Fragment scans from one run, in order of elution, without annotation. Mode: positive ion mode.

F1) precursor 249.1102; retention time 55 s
72.044 183
119.075 40
132.079 24
134.097 999
135.099 105
160.112 253
161.124 22
187.119 57
203.119 87
204.111 32
205.134 198
206.139 22
231.118 48
232.098 303
233.104 29

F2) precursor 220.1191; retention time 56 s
79.066 29
87.044 423
88.052 40
102.995 36
116.049 48
132.079 35
134.097 999
134.175 37
135.104 90
136.112 67
137.065 36
150.091 40
151.088 38
175.104 30
178.086 50
190.091 42
204.109 44
205.097 57

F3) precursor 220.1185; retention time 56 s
87.044 399
90.060 36
91.059 35
99.080 37
119.073 47
120.082 40
134.097 999
135.101 43
136.108 76
137.135 44
150.099 32
160.109 36
178.081 76
193.148 44
204.104 83
218.123 29

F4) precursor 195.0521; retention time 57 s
77.038 495
79.054 157
80.056 49
81.032 85
81.070 264
91.054 490
93.069 489
103.055 289
105.042 100
105.071 118
107.047 52
121.065 999
122.070 60
130.062 65
131.053 116
133.064 63
149.058 270
176.075 87

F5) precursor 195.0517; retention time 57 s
77.038 449
78.044 69
79.055 159
81.034 103
81.070 208
91.055 434
93.070 316
95.049 102
103.056 184
105.069 60
107.051 73
121.064 999
122.070 104
131.047 47
135.077 60
149.060 216
150.063 48
176.075 65

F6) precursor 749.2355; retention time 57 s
149.058 83
163.062 31
167.070 69
177.052 114
178.058 22
179.069 54
195.065 999
196.069 75
197.084 48
213.076 760
214.079 70
215.093 24
325.133 25
339.114 22
357.114 32
375.124 28

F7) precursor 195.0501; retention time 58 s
77.038 328
79.053 218
81.032 94
81.070 166
91.055 386
92.058 61
93.071 371
95.048 96
103.055 306
105.041 44
105.071 122
106.072 51
121.066 999
122.068 101
133.069 49
148.074 60
149.061 231
176.070 75

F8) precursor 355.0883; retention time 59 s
89.038 26
121.062 24
135.047 30
145.056 48
149.061 67
163.040 999
164.044 142
177.060 36
195.063 103

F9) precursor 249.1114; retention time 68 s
72.045 113
84.078 66
134.098 999
135.101 54
136.109 47
160.114 166
203.118 99
204.134 64
205.135 193
231.115 50
232.095 237

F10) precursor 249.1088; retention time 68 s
72.046 141
83.050 84
88.044 56
91.053 59
95.032 58
102.050 71
116.032 60
117.075 55
121.096 95
134.097 999
135.098 170
160.115 182
187.121 110
203.116 98
204.100 113
205.132 236
231.107 107
232.096 359

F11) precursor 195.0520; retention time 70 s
77.038 404
79.054 128
81.033 145
81.069 149
91.056 359
93.069 352
94.071 46
103.055 152
105.039 54
107.043 42
121.064 999
122.070 99
149.059 205

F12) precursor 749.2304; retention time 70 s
121.082 32
145.055 40
149.061 53
163.067 49
167.070 48
177.051 88
195.066 999
196.067 111
213.076 873
214.083 131
215.091 27
339.119 38
357.192 28
375.127 54

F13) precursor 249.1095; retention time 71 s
72.043 228
85.020 36
132.084 34
134.097 999
135.104 85
160.112 284
161.115 48
187.127 116
203.114 186
204.100 74
205.134 205
206.138 52
218.152 30
231.113 55
231.152 37
232.098 389
233.096 48

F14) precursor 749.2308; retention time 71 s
145.064 31
149.061 79
151.091 23
163.060 37
167.068 55
177.056 147
195.065 999
196.068 101
197.070 27
213.077 916
214.078 111
215.077 27
237.116 22
325.110 39
339.110 29
339.183 21
357.126 47
375.125 40

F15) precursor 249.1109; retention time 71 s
72.043 160
88.041 42
123.041 29
134.097 999
135.102 61
136.111 35
160.112 272
161.118 34
178.074 25
187.125 43
203.116 98
205.132 172
206.131 27
231.108 38
231.149 41
232.097 218
233.095 57
234.116 31

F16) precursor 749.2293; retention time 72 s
149.060 63
163.058 51
167.065 47
177.052 99
195.065 999
196.067 138
197.073 26
213.076 803
214.077 108
316.386 20
339.104 43
357.118 34

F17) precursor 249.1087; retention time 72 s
72.044 134
98.982 25
118.075 35
119.073 41
134.097 999
135.099 96
158.989 36
160.111 307
187.123 55
203.120 74
204.113 48
205.135 205
206.142 48
207.148 29
231.109 79
232.096 329
233.101 45
234.103 25

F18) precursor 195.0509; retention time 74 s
77.039 414
79.052 111
81.033 72
81.069 122
91.054 501
92.060 59
93.069 366
95.049 53
103.053 233
104.056 67
105.050 45
107.051 57
109.067 37
120.054 30
121.065 999
122.068 102
131.051 49
149.058 235

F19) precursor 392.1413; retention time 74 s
121.064 140
122.066 36
131.048 41
149.060 999
150.061 125
167.072 124
168.070 43
177.054 555
178.060 102
179.075 49
195.066 562
196.066 97
198.060 30
213.082 38

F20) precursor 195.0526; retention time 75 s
77.039 398
79.054 91
80.062 34
81.032 99
81.074 121
91.055 448
93.071 334
95.050 44
103.055 277
105.043 58
105.068 68
107.047 31
119.056 32
121.065 999
122.069 79
149.059 229
150.075 61
177.052 44

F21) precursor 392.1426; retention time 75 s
85.030 31
97.031 61
99.053 32
105.069 47
121.068 81
128.891 35
145.059 39
149.061 999
150.063 94
159.042 36
167.074 107
168.077 33
177.054 490
179.069 67
180.077 40
195.065 544
196.068 44
213.062 48

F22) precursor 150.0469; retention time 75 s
77.038 999
78.043 96
79.056 85
81.038 59
83.044 51
91.054 558
92.059 83
93.067 126
103.053 261
105.046 101
105.073 66
106.066 59
120.100 52
121.067 116
122.031 57
122.066 56

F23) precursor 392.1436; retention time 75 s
79.053 37
85.027 86
105.069 35
121.066 130
122.066 34
145.047 51
149.060 999
150.062 117
159.042 106
161.066 34
167.069 135
168.073 57
177.055 578
178.048 40
178.090 41
179.065 86
195.066 794
196.073 33

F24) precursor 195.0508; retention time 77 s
77.038 450
78.048 57
79.053 82
81.032 123
81.069 69
82.082 43
91.053 571
92.056 55
93.069 410
103.056 240
105.046 56
111.042 41
119.050 53
121.065 999
122.076 59
131.048 92
149.060 148

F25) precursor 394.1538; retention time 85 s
81.070 82
85.028 40
105.073 42
133.063 37
135.039 33
135.082 174
145.053 54
149.061 56
151.075 106
161.063 74
179.070 999
180.077 94
197.082 137
198.114 35
215.095 305
216.093 39

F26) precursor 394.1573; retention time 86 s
81.077 43
85.030 29
109.075 41
135.079 149
137.059 46
149.060 40
151.075 122
161.062 119
179.069 999
180.073 105
197.080 268
215.090 288
215.184 38
216.097 40
269.001 29

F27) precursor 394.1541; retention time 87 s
81.074 42
85.028 35
109.065 81
133.062 57
135.080 222
137.061 50
149.061 39
151.075 98
153.057 52
161.060 79
179.071 999
180.074 290
197.084 247
198.089 93
215.091 281
216.123 38
284.998 33

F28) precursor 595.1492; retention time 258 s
325.067 160
337.068 121
355.074 151
379.086 156
409.088 214
421.106 173
427.095 198
439.103 278
440.094 124
457.109 999
458.117 225
475.122 265
511.125 184
523.117 211
541.117 322
559.146 155
560.155 135
577.142 280

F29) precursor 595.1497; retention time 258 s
337.074 176
355.080 297
379.088 200
409.090 405
421.089 198
427.098 349
439.100 421
457.112 999
458.119 272
475.120 529
482.116 161
499.123 279
511.120 291
523.113 309
541.133 265
559.143 433
577.160 370
577.245 156

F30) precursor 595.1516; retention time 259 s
325.067 187
337.071 162
355.084 202
379.085 311
409.094 255
421.082 158
427.107 386
439.103 399
457.114 999
458.116 313
475.115 350
481.103 159
499.122 204
511.132 204
529.134 127
541.138 230
559.146 337
577.167 349

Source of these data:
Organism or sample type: Eremophila spathulata
Instrument: micrOTOF-Q II
Material: leaf extract
Phylogenetic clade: h11
Setting: eremean
Title: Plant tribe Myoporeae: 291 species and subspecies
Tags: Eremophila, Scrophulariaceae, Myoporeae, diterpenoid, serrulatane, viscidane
